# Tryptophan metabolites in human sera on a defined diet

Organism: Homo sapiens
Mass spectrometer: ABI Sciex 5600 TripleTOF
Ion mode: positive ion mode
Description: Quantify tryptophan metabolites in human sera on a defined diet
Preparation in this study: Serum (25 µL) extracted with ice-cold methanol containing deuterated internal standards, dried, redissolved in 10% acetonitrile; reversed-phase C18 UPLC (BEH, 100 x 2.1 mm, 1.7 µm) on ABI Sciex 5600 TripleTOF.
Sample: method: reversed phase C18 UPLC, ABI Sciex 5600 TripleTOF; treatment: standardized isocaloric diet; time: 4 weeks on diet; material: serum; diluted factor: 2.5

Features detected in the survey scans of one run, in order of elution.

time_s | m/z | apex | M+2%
619 | 225.134 | 1.4e2 | -
619 | 127.052 | 1.4e2 | -
619 | 209.140 | 1.4e2 | -
619 | 200.184 | 1.3e2 | -
619 | 100.084 | 1.3e2 | -
619 | 175.129 | 1.2e2 | -
619 | 144.080 | 1.1e2 | -
619 | 212.184 | 1.0e2 | -
619 | 223.191 | 7.1e1 | -
621 | 273.197 | 5.0e2 | -
621 | 383.249 | 3.4e2 | -
621 | 173.095 | 3.2e2 | -
621 | 55.011 | 2.7e2 | -
621 | 306.236 | 2.0e2 | -
621 | 117.969 | 2.0e2 | -
621 | 317.172 | 1.6e2 | -
621 | 129.064 | 1.0e2 | -
621 | 219.158 | 7.1e1 | -
621 | 123.127 | 6.9e1 | -
623 | 252.162 | 3.9e2 | -
623 | 298.166 | 3.0e2 | -
623 | 126.579 | 2.7e2 | -
623 | 90.514 | 2.5e2 | -
623 | 99.976 | 2.4e2 | -
623 | 193.104 | 2.1e2 | -
623 | 136.125 | 2.0e2 | -
623 | 321.208 | 2.0e2 | -
623 | 199.116 | 1.8e2 | -
623 | 137.109 | 1.7e2 | -
623 | 144.114 | 1.6e2 | -
623 | 105.079 | 1.6e2 | -
623 | 209.101 | 1.4e2 | -
623 | 257.163 | 1.1e2 | -
623 | 111.053 | 1.0e2 | -
623 | 97.108 | 9.6e1 | -
626 | 393.317 | 4.9e2 | -
626 | 53.016 | 3.2e2 | -
626 | 109.110 | 2.8e2 | -
626 | 137.145 | 2.7e2 | -
626 | 133.113 | 2.3e2 | -
626 | 81.076 | 2.3e2 | -
626 | 121.111 | 1.9e2 | -
626 | 119.097 | 1.9e2 | -
626 | 387.279 | 1.9e2 | -
626 | 151.162 | 1.6e2 | -
626 | 85.071 | 1.6e2 | -
626 | 385.349 | 1.6e2 | -
626 | 135.128 | 1.5e2 | -
626 | 276.261 | 1.2e2 | -
626 | 167.087 | 1.0e2 | -
626 | 205.177 | 8.5e1 | -
628 | 235.155 | 2.7e2 | -
628 | 183.154 | 2.2e2 | -
628 | 163.127 | 2.0e2 | -
628 | 149.107 | 1.9e2 | -
628 | 236.963 | 1.8e2 | -
628 | 234.115 | 1.5e2 | -
628 | 172.994 | 1.3e2 | -
628 | 145.063 | 6.4e1 | -
630 | 80.055 | 4.4e2 | -
630 | 309.202 | 3.4e2 | -
630 | 407.333 | 2.5e2 | -
630 | 251.189 | 1.1e2 | -
630 | 158.096 | 5.8e1 | -
630 | 56.015 | 5.5e1 | -
635 | 261.137 | 5.8e2 | -
635 | 251.151 | 2.6e2 | -
635 | 307.185 | 1.6e2 | -
635 | 303.189 | 1.5e2 | -
635 | 395.375 | 1.0e2 | -
637 | 279.187 | 5.6e2 | -
637 | 149.037 | 5.3e2 | -
637 | 211.154 | 4.7e2 | -
637 | 124.097 | 4.4e2 | -
637 | 114.980 | 4.3e2 | -
637 | 332.256 | 4.2e2 | -
637 | 108.089 | 4.1e2 | -
637 | 205.106 | 4.0e2 | -
637 | 114.100 | 3.7e2 | -
637 | 223.155 | 3.6e2 | -
637 | 141.971 | 3.6e2 | -
637 | 123.090 | 3.4e2 | -
637 | 208.964 | 3.3e2 | -
637 | 417.291 | 3.3e2 | -
637 | 308.252 | 3.0e2 | -
637 | 253.168 | 2.9e2 | -
637 | 249.172 | 2.9e2 | -
637 | 194.136 | 2.6e2 | -
637 | 102.021 | 2.6e2 | -
637 | 190.951 | 2.4e2 | -
637 | 127.050 | 2.3e2 | -
637 | 280.192 | 2.3e2 | -
637 | 279.121 | 2.3e2 | -
637 | 393.342 | 2.3e2 | -
637 | 171.162 | 2.1e2 | -
637 | 144.078 | 2.1e2 | -
637 | 301.177 | 2.0e2 | -
637 | 141.104 | 1.9e2 | -
637 | 116.984 | 1.9e2 | -
637 | 171.094 | 1.8e2 | -
637 | 102.099 | 1.4e2 | -
637 | 188.073 | 1.3e2 | -
637 | 367.212 | 1.3e2 | -
637 | 123.108 | 1.0e2 | -
637 | 265.207 | 7.5e1 | -
639 | 295.183 | 5.8e2 | -
639 | 393.267 | 4.9e2 | -
639 | 431.278 | 2.3e2 | -
639 | 56.053 | 2.2e2 | -
639 | 292.259 | 1.6e2 | -
639 | 281.204 | 1.4e2 | -
642 | 366.265 | 5.0e2 | -
642 | 300.177 | 3.4e2 | -
642 | 413.262 | 3.2e2 | -
642 | 326.271 | 2.7e2 | -
642 | 299.171 | 2.1e2 | -
642 | 110.068 | 2.0e2 | -
642 | 185.132 | 1.9e2 | -
642 | 99.956 | 1.6e2 | -
644 | 222.170 | 1.9e2 | -
644 | 395.249 | 1.4e2 | -
644 | 327.245 | 9.8e1 | -
644 | 351.341 | 9.3e1 | -
649 | 227.082 | 6.5e2 | -
649 | 107.094 | 6.1e2 | -
649 | 157.084 | 4.5e2 | -
649 | 111.090 | 9.0e1 | -
651 | 333.136 | 6.3e2 | -
651 | 248.185 | 2.8e2 | -
651 | 226.201 | 2.2e2 | -
656 | 267.187 | 3.1e2 | -
656 | 195.121 | 2.2e2 | -
658 | 56.968 | 1.3e2 | -
660 | 373.261 | 3.3e2 | -
660 | 366.267 | 2.1e2 | -
660 | 84.003 | 1.7e2 | -
660 | 67.033 | 1.4e2 | -
660 | 129.079 | 8.3e1 | -
660 | 101.972 | 7.5e1 | -
662 | 98.969 | 6.3e2 | -
662 | 117.944 | 5.2e2 | -
662 | 126.974 | 5.0e2 | -
662 | 89.946 | 4.2e2 | -
662 | 153.142 | 4.0e2 | -
662 | 118.096 | 3.6e2 | -
662 | 309.199 | 3.1e2 | -
662 | 213.129 | 3.0e2 | -
662 | 135.129 | 2.6e2 | -
662 | 279.124 | 2.3e2 | -
662 | 169.103 | 2.2e2 | -
662 | 261.169 | 2.2e2 | -
662 | 128.962 | 2.1e2 | -
662 | 291.189 | 2.1e2 | -
662 | 367.254 | 2.1e2 | -
662 | 188.148 | 2.0e2 | -
662 | 241.278 | 1.9e2 | -
662 | 235.121 | 1.9e2 | -
662 | 236.964 | 1.8e2 | -
662 | 269.166 | 1.8e2 | -
662 | 103.964 | 1.8e2 | -
662 | 165.106 | 1.7e2 | -
662 | 439.244 | 1.7e2 | -
662 | 123.066 | 1.6e2 | -
662 | 158.017 | 1.6e2 | -
662 | 333.204 | 1.3e2 | -
662 | 223.155 | 1.2e2 | -
662 | 355.111 | 1.2e2 | -
662 | 159.978 | 1.2e2 | -
662 | 147.127 | 1.1e2 | -
662 | 121.111 | 1.1e2 | -
662 | 170.134 | 1.1e2 | -
662 | 145.967 | 9.0e1 | -
662 | 186.134 | 8.9e1 | -
662 | 200.183 | 7.9e1 | -
662 | 253.131 | 7.4e1 | -
662 | 144.078 | 7.3e1 | -
662 | 339.214 | 6.9e1 | -
665 | 250.204 | 6.3e2 | -
665 | 172.149 | 3.7e2 | -
665 | 155.121 | 2.8e2 | -
665 | 56.053 | 2.7e2 | -
665 | 61.043 | 2.7e2 | -
665 | 293.204 | 1.7e2 | -
665 | 143.971 | 1.7e2 | -
665 | 55.937 | 1.6e2 | -
665 | 340.189 | 1.4e2 | -
665 | 235.155 | 1.2e2 | -
665 | 234.116 | 1.1e2 | -
665 | 163.127 | 1.1e2 | -
665 | 195.139 | 1.1e2 | -
665 | 70.996 | 8.7e1 | -
665 | 138.989 | 8.2e1 | -
665 | 353.356 | 8.2e1 | -
665 | 137.108 | 8.1e1 | -
665 | 337.235 | 7.8e1 | -
665 | 140.106 | 7.2e1 | -
665 | 52.021 | 6.9e1 | -
665 | 155.017 | 5.6e1 | -
665 | 85.001 | 5.4e1 | -
667 | 249.173 | 2.5e2 | -
